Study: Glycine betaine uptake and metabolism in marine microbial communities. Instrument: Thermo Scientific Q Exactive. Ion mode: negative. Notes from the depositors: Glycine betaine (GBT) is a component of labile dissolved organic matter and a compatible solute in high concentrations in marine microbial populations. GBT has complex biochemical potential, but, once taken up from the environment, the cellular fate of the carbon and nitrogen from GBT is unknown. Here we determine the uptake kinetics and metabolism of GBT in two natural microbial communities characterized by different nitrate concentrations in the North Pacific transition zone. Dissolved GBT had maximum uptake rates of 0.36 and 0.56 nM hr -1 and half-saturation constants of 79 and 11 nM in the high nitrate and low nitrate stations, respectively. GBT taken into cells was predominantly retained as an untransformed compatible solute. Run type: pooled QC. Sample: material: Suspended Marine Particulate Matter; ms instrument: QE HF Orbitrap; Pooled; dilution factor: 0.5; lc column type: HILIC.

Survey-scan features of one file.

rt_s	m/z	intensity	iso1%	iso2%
1054	265.9105	2.3e5	-	-
1054	203.9286	1.4e5	-	-
1056	60.8696	5.9e5	-	-
1056	114.9352	1.5e5	-	-
1056	248.9224	1.1e5	-	-
1056	112.9846	9.4e4	-	-
1056	256.9469	1.4e5	-	-
1057	61.0174	6.1e5	-	-
1057	227.9671	2.2e5	-	-
1057	245.9142	1.3e5	-	-
1057	304.9211	1.1e5	-	-
1058	121.0509	6.5e5	-	-
1058	159.0669	5.5e5	-	-
1058	189.0778	4.2e5	-	-
1058	121.0397	3.1e5	-	-
1058	166.0616	2.8e5	-	-
1058	228.0892	1.7e5	-	-
1058	135.0555	1.5e5	-	-
1058	146.0546	1.4e5	-	-
1058	174.0667	1.4e5	-	-
1058	142.0403	1.1e5	-	-
1059	150.0665	6.5e5	-	-
1059	110.0349	5.3e5	-	-
1059	133.0510	4.5e5	-	-
1059	125.0347	4.1e5	-	-
1059	111.0189	3.2e5	-	-
1059	198.0782	2.7e5	-	-
1059	84.0192	2.5e5	-	-
1059	216.0890	2.3e5	-	-
1059	96.0080	1.9e5	-	-
1059	135.0667	1.7e5	-	-
1059	123.0190	1.6e5	-	-
1059	133.0592	1.4e5	-	-
1061	61.0269	2.8e5	-	-
1061	105.9349	1.3e5	-	-
1061	198.9555	1.1e5	-	-
1061	165.0188	1.0e5	-	-
1062	60.9790	2.7e5	-	-
1062	61.0041	2.4e5	-	-
1062	80.0106	1.5e5	-	-
1062	247.9120	1.2e5	-	-
1063	65.9973	5.0e5	-	-
1063	111.0553	4.8e5	-	-
1063	113.0346	2.9e5	-	-
1063	76.9868	2.6e5	-	-
1063	138.0300	1.8e5	-	-
1063	108.0386	1.5e5	-	-
1063	200.0938	1.4e5	-	-
1063	185.0827	1.3e5	-	-
1063	112.0393	1.0e5	-	-
1064	72.0079	1.5e5	-	-
1066	73.0283	1.9e5	-	-
1066	100.0393	1.6e5	-	-
1067	248.9225	1.5e5	-	-
1068	130.0402	7.3e5	-	-
1068	175.0620	6.9e5	-	-
1068	159.0670	5.4e5	-	-
1068	202.0732	2.8e5	-	-
1068	190.0730	2.7e5	-	-
1068	146.0352	2.6e5	-	-
1068	184.0624	2.4e5	-	-
1068	119.0241	1.8e5	-	-
1068	96.0556	1.6e5	-	-
1068	183.0670	1.0e5	-	-
1070	190.9745	2.1e5	-	-
1070	213.0735	1.8e5	-	-
1070	171.1385	1.4e5	-	-
1071	256.9112	2.0e5	-	-
1071	129.0912	9.2e4	-	-
1072	61.0097	2.3e5	-	-
1073	122.9666	1.2e5	-	-
1073	198.9557	1.1e5	-	-
1076	272.9242	1.2e5	-	-
1077	61.0359	3.2e5	-	-
1079	227.9629	2.2e5	-	-
1079	92.0494	1.8e5	-	-
1082	206.9523	2.1e5	-	-
1083	100.0393	1.8e5	-	-
1083	135.0303	1.4e5	-	-
1084	61.0270	3.2e5	-	-
1084	245.9140	1.3e5	-	-
1085	107.0240	7.0e5	-	-
1085	150.0665	6.6e5	-	-
1085	107.0433	5.7e5	-	-
1085	124.0507	5.6e5	-	-
1085	82.0399	5.3e5	-	-
1085	65.9972	5.1e5	-	-
1085	108.0192	5.1e5	-	-
1085	138.0664	5.0e5	-	-
1085	189.0777	5.0e5	-	-
1085	121.0397	4.8e5	-	-
1085	99.0189	4.3e5	-	-
1085	149.0460	4.0e5	-	-
1085	93.0083	3.6e5	-	-
1085	111.0189	3.2e5	-	-
1085	146.0351	2.9e5	-	-
1085	69.0082	2.9e5	-	-
1085	164.0458	2.8e5	-	-
1085	119.0240	2.7e5	-	-
1085	96.0556	2.5e5	-	-
